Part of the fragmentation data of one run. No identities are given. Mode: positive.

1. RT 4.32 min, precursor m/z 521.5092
strong (>30%): 498.491 498.998 507.493
medium (5-30%): 89.060 280.929 305.379 316.182 322.903 371.952 389.819 464.802 495.169 507.980 508.014 509.992 514.377 515.971 516.498

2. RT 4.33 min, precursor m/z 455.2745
strong (>30%): 452.765 455.271
medium (5-30%): 133.084 143.087 203.950 212.959 266.203 299.182 320.342 335.807 349.390 353.935 359.876 388.355 400.719 416.898 446.401 447.816

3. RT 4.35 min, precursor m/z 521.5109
strong (>30%): 498.491 507.499
medium (5-30%): 113.060 157.015 195.118 205.000 226.914 232.936 240.107 267.993 433.272 474.255 480.473 498.996 507.997 516.507 517.217 518.793

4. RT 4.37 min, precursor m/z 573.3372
strong (>30%): 573.336
medium (5-30%): 133.085 135.092 147.101 192.132 253.915 274.889 277.118 310.916 341.170 383.371 480.746 498.131 546.797 570.831 571.208
weak (<5%): 464.766 489.310

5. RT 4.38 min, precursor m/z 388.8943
strong (>30%): 316.846 352.878 368.876 370.884 388.890
medium (5-30%): 218.996 273.888 275.981 300.879 301.909 304.376 314.855 317.848 334.867 345.095 360.381 364.906 387.171

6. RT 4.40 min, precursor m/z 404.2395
strong (>30%): 123.120 145.054 283.142 314.865 315.172 388.889 401.741 404.238
medium (5-30%): 103.071 191.120 241.942 251.084 310.907 331.151 334.864 350.859 352.872 402.230

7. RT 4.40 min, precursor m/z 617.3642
strong (>30%): 617.360
medium (5-30%): 133.078 199.146 267.212 434.957 459.351 537.292 561.676 595.350 606.717 614.355 614.740 614.854
weak (<5%): 236.951 383.806 534.109 567.620 607.624

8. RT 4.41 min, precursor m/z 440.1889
strong (>30%): 440.187
medium (5-30%): 349.005 367.020 431.183 431.686
weak (<5%): 133.089 186.996 189.164 199.148 214.983 232.999 251.010 293.017 311.028 391.031 409.027 427.039 432.188

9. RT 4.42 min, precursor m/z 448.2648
strong (>30%): 103.077 440.188 448.266
medium (5-30%): 117.090 133.088 177.109 205.005 239.133 263.917 280.925 409.033 416.843 429.836 431.168 442.171 445.257 445.765 446.269

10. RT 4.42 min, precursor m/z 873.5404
strong (>30%): 873.539
weak (<5%): 211.089 221.117 255.107 303.099 375.147 407.193 413.127 439.309 472.370 598.670 616.094 617.252 678.721 708.676 718.380 746.211 795.383

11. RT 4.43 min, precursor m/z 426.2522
strong (>30%): 224.125 426.253
medium (5-30%): 202.119 217.127 247.885 263.884 313.886 316.701 329.886 330.390 337.142 369.026 371.829 373.213 375.899 404.730 416.861 420.347

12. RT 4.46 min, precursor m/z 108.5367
strong (>30%): 89.967 97.029
medium (5-30%): 99.104

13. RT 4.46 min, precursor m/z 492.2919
strong (>30%): 492.289
medium (5-30%): 103.075 177.112 489.284 489.784
weak (<5%): 131.109 133.087 147.099 199.092 203.069 224.133 305.130 314.842 400.858 449.278 470.272 490.280 490.306

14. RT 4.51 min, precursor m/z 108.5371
strong (>30%): 77.997 87.003 88.020 88.033 89.963 99.010 99.027

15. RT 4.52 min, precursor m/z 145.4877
strong (>30%): 133.981
medium (5-30%): 84.959 92.950 107.962 115.978 121.967 123.966 135.079 135.970

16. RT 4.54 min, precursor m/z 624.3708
strong (>30%): 624.367
medium (5-30%): 103.076 133.085 621.356 621.867 622.389
weak (<5%): 127.075 144.079 147.106 148.100 189.112 191.126 269.133 300.165 507.764 537.767 539.792 622.023

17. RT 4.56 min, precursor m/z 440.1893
strong (>30%): 89.060 125.097 141.017 165.108 201.166 232.993 235.170 236.175 247.021 260.956 262.927 264.153 269.924 288.968 311.038 358.300 367.019 417.158

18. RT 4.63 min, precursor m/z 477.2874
strong (>30%): 477.283
medium (5-30%): 103.076 147.103 474.785
weak (<5%): 89.060 117.092 177.113 180.102 199.098 202.115 231.153 386.767 387.248 414.841 459.340 461.266 474.286 475.290

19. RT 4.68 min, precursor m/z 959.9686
strong (>30%): 959.964
medium (5-30%): 155.070 289.004 334.112 395.112 465.946 472.185 535.135 547.192 570.029 676.224 701.704 725.620 733.388 752.323 780.274 810.242 868.617

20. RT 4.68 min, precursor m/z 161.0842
strong (>30%): 84.960 99.036 117.038 132.064 138.071 143.995
medium (5-30%): 90.945 97.971 102.972 126.043 132.956 138.995 142.014 145.183
weak (<5%): 156.028

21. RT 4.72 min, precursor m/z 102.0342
strong (>30%): 84.959 88.025
weak (<5%): 85.033

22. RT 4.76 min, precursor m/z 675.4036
strong (>30%): 675.405
medium (5-30%): 161.120 177.116 245.140 604.842
weak (<5%): 103.074 329.067 348.074 444.776 554.856 606.403 609.338 614.745 627.732 639.062 651.718 672.383 672.894

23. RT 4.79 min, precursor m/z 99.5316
strong (>30%): 88.023 97.028
medium (5-30%): 79.016 87.004 90.953 97.010 98.028

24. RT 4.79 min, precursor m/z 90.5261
strong (>30%): 79.018 88.022

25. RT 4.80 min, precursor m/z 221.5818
strong (>30%): 97.991 136.074 164.039 173.937 175.932 183.082 184.936 187.077 192.061 193.943 202.977 220.016

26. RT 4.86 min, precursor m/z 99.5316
strong (>30%): 79.019 88.023 97.031
medium (5-30%): 80.994 96.009
weak (<5%): 87.928

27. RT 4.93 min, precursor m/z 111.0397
strong (>30%): 88.023 97.027 100.036
medium (5-30%): 74.975 79.015 82.997 88.083 92.992 96.010 99.012
weak (<5%): 95.932

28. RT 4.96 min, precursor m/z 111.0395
strong (>30%): 88.024 99.014
medium (5-30%): 74.976 92.950 97.030
weak (<5%): 104.908

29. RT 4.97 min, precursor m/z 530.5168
strong (>30%): 444.152 507.299 519.011 528.321 528.823
medium (5-30%): 103.075 262.918 280.929 331.013 351.820 389.723 450.430 467.128 474.812 498.497 507.499 510.861 516.515

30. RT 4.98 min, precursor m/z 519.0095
strong (>30%): 498.493 507.498 507.989 517.305
medium (5-30%): 89.070 171.057 317.174 377.284 380.800 395.487 437.776 458.323 481.306 489.469 498.987 508.514 516.510 519.006

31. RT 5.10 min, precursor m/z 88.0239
strong (>30%): 88.023

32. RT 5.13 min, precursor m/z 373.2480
strong (>30%): 313.214 373.248
medium (5-30%): 159.104 252.834 292.888 312.214 314.220 314.268 318.834 318.864 325.655 326.159 336.900 337.873 347.878 352.917 353.202 371.242

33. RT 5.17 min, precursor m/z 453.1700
strong (>30%): 453.167
medium (5-30%): 103.076 193.947 202.962 280.924 350.882 378.878 387.326 408.833 414.876 425.501
weak (<5%): 147.101 336.364 350.863 382.739 422.838 426.840 436.880

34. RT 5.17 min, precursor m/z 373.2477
strong (>30%): 272.922 313.215 314.136 361.371
medium (5-30%): 113.057 119.083 193.052 230.931 243.860 293.787 300.888 313.904 318.861 323.368 329.293 346.849 353.202 359.703

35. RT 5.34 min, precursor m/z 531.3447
strong (>30%): 103.075 117.093 131.108 133.086 177.117 458.110 498.492 507.495 529.292
medium (5-30%): 186.126 223.148 297.184 389.734 429.336 475.127 498.784 499.302 529.349

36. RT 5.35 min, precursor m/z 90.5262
strong (>30%): 79.019 88.024 90.526
medium (5-30%): 75.012 81.520 88.134

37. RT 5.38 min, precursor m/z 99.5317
strong (>30%): 88.022

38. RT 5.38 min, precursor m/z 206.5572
strong (>30%): 105.033 179.003 186.034 205.018
medium (5-30%): 90.949 105.076 134.939 170.955 172.963 195.009 197.012

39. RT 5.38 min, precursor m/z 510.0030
strong (>30%): 89.059 117.091 147.096 177.112 498.490 499.500 507.290 507.509 507.785
medium (5-30%): 103.074 216.136 313.166 337.106 436.479 451.493 472.966 480.496 498.991

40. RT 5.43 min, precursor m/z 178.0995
strong (>30%): 113.987 131.997 158.089 168.015
medium (5-30%): 81.069 95.082 119.959 152.038 168.065

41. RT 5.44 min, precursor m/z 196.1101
strong (>30%): 136.947 163.964 168.018 176.978 187.110
medium (5-30%): 113.986 141.960 155.008 158.979 169.831 173.025 177.858

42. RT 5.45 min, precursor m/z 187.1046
strong (>30%): 152.953 168.019 170.960 176.098 183.176 184.959
medium (5-30%): 121.842 134.941

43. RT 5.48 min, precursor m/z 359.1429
strong (>30%): 190.948 323.117 341.128 359.141
medium (5-30%): 154.939 165.041 172.938 217.898 225.154 260.930 261.907 262.920 271.921 306.897 325.873 326.917 339.299 340.866

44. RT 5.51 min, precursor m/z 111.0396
strong (>30%): 90.526 92.024 99.531
medium (5-30%): 74.974 81.521 108.536
weak (<5%): 109.033

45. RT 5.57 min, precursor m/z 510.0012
strong (>30%): 117.095 133.086 229.924 498.501 498.997 507.492
medium (5-30%): 103.079 175.132 191.130 223.155 275.833 334.867 431.948 433.209 434.786 451.487 490.825 507.591

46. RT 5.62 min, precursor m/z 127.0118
strong (>30%): 97.994 118.003 118.038 127.014
medium (5-30%): 84.972

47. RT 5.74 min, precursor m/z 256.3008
strong (>30%): 256.297
medium (5-30%): 215.919 236.946
weak (<5%): 181.066 182.937 200.929 245.938

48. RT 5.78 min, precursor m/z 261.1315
strong (>30%): 261.131
medium (5-30%): 178.929 198.920 202.950 206.905 223.928 252.914
weak (<5%): 150.079 243.098

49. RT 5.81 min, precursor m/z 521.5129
strong (>30%): 498.493 507.498
medium (5-30%): 95.011 177.116 187.112 192.137 322.885 395.480 401.967 433.947 435.835 480.474 492.468 499.491 500.843 503.455 507.988 516.500

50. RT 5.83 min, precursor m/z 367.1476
strong (>30%): 287.189 367.143
medium (5-30%): 133.110 221.124 225.150 225.184 261.174 264.865 268.885 269.179 272.936 289.130 290.227 305.199 336.895 340.855 349.130 354.875

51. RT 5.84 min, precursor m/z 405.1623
strong (>30%): 405.165
medium (5-30%): 157.927 222.973 223.934 243.167 258.993 261.173 287.184 315.302 327.876 328.934 351.129 353.123 367.147 385.148 387.170 389.897 401.120

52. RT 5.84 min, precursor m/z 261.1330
strong (>30%): 261.130
medium (5-30%): 193.943 220.120 228.163 240.935
weak (<5%): 148.901 163.097 171.073 194.067 244.822

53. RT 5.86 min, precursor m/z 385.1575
strong (>30%): 367.149 385.158
medium (5-30%): 85.026 167.087 225.153 243.163 261.167 269.172 269.226 287.193 305.208 306.201 349.132 349.171 368.878 369.133 379.890 383.263

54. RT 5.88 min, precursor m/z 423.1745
strong (>30%): 231.126 277.002 351.131 369.143 405.159 406.165 423.176
medium (5-30%): 129.086 217.085 218.105 240.978 307.859 321.384 329.880 350.201 368.874 387.157 412.860

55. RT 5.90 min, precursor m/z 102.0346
strong (>30%): 84.961 88.023 97.029
medium (5-30%): 79.018 81.014 83.092 88.043

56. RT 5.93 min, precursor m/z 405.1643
strong (>30%): 264.853 351.125 360.829 369.145 387.142 393.870 405.162
medium (5-30%): 247.158 259.996 274.852 295.026 300.171 310.917 344.830 367.373 368.875 370.728 378.107

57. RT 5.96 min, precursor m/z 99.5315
strong (>30%): 79.019 88.024 97.029
medium (5-30%): 80.991 82.013

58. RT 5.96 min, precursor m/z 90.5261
strong (>30%): 79.017 88.025

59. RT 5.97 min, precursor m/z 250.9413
strong (>30%): 84.958 134.003 158.936 173.930 191.942 198.918 214.914 222.944 232.927 234.950 245.110 250.944
medium (5-30%): 170.931 179.934 188.781 194.910 227.958 235.050

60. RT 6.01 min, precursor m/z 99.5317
strong (>30%): 88.023 97.029
medium (5-30%): 87.004 97.905

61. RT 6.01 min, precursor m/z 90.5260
strong (>30%): 88.024
medium (5-30%): 79.019 85.520

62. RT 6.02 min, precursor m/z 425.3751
strong (>30%): 225.854 322.320 323.313 331.904
medium (5-30%): 156.070 180.983 259.171 268.829 269.925 294.833 301.903 327.958 352.015 367.334 376.383 390.911 396.781 398.853

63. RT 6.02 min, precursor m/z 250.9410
strong (>30%): 234.948 250.939
medium (5-30%): 126.090 140.923 176.931 195.903 196.939 197.053 198.922 199.123 201.911 207.213 216.938 223.947 232.929 245.101 249.122
weak (<5%): 212.930

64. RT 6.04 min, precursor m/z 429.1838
strong (>30%): 261.173 331.221 411.169 429.182
medium (5-30%): 215.174 225.152 324.323 326.761 327.818 331.844 339.892 349.226 362.021 393.157 393.180 411.217 412.175 413.173

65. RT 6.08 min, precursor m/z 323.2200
strong (>30%): 321.243 323.217
medium (5-30%): 183.046 224.908 234.935 236.139 260.911 287.076 291.142 297.066 300.890 304.193 312.133 321.127
weak (<5%): 310.910

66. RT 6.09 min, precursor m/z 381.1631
strong (>30%): 270.880 279.149 301.213 322.302 330.887 340.394 355.214 368.359
medium (5-30%): 83.046 190.959 247.822 259.165 296.858 319.216 323.228 333.059 342.188 353.877

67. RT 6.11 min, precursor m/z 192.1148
strong (>30%): 150.007 168.017 170.010 174.973
medium (5-30%): 81.069 108.918 109.053 109.104 110.106 111.119 114.024 131.996 133.002 135.040 173.024 174.031 175.032 185.860

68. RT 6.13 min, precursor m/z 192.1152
strong (>30%): 95.087 168.017 174.973
medium (5-30%): 99.120 109.101 113.988 150.008 156.961 175.974 182.106

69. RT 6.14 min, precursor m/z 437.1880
strong (>30%): 419.182 437.190
medium (5-30%): 207.054 243.161 305.197 331.218 357.232 375.244 380.873 420.180 421.179
weak (<5%): 218.043 277.170 303.188 310.913 313.202 343.987 349.233

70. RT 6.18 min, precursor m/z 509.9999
strong (>30%): 189.044 254.972 262.116 290.899 299.940 309.284 310.279 328.180 403.429 428.904 464.983 498.491 507.491 507.996 508.498
medium (5-30%): 233.882 247.928 426.460

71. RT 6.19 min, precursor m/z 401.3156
strong (>30%): 110.101 111.099 111.120 153.105 161.134 215.177 227.056 232.931 263.999 281.297 283.262 285.890 296.294 305.914 319.284 321.295 399.248 399.270

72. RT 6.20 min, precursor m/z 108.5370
strong (>30%): 98.512 99.531
medium (5-30%): 79.520 81.529 86.508 90.526 91.504 96.011

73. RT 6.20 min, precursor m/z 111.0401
strong (>30%): 92.986 98.940 100.034
medium (5-30%): 82.116

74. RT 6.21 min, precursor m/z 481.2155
strong (>30%): 481.214
medium (5-30%): 243.160 321.119 331.216 372.359 375.239 401.257 419.263
weak (<5%): 151.097 207.061 223.141 261.164 289.932 307.114 324.844 389.805 408.288 434.810

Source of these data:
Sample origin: Homo sapiens
MS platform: maXis
Preparation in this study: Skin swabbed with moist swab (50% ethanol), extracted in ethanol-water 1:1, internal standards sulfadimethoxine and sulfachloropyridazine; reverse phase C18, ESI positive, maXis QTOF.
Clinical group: healthy
Extract: ethanol-water 1:1
Method: C18 reverse phase, ESI positive, maXis
Material: facial skin swab
Title: Shiseido skin samples
Tags: skin, beauty products
